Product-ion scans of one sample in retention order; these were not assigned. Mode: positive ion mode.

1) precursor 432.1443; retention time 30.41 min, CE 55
87.1159,966
134.0144,816
140.1312,999
268.9886,882
273.9017,782
326.2399,750
334.8976,783

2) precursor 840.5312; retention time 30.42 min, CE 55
68.0430,748
116.0148,685
265.7693,844
402.1049,828
535.7211,906
544.0320,874
737.6722,999

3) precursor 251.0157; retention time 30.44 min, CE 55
83.9788,903
129.1178,900
203.9957,960
216.2215,999

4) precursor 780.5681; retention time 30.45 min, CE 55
61.9200,564
207.8222,799
454.7694,999
760.0269,879

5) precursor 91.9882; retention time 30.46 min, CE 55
50.0733,915
51.1192,825
59.5759,891
65.9504,963
74.4857,933
80.3057,999
82.2198,944

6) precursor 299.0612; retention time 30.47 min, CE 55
60.8853,958
72.9082,933
92.9961,999
109.1265,995

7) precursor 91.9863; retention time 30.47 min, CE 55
76.9284,921
81.1575,929
86.5708,999

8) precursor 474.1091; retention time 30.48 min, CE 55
55.0595,720
57.9449,702
174.1103,999
390.8727,860

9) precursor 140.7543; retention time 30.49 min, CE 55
51.0843,794
70.6699,960
81.4781,959
85.3285,999
89.3522,980
101.6662,920

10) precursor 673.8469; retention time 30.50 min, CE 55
278.0343,845
313.0759,800
345.0580,805
489.4828,999
602.9616,879
669.6182,784

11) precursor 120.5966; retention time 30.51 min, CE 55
60.2016,751
62.4686,768
94.4819,740
112.1940,999

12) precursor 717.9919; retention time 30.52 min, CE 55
104.9812,911
118.8878,843
138.0583,783
445.7703,999

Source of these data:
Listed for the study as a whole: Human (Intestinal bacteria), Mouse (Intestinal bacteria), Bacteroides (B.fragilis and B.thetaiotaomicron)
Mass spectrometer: Thermo Q-Exactive HF
This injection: material: culture medium supernatant; treatment: 13C-labelled inulin tracer; method: Fmoc-derivatization-LC-HRMS; time: 24 h
Data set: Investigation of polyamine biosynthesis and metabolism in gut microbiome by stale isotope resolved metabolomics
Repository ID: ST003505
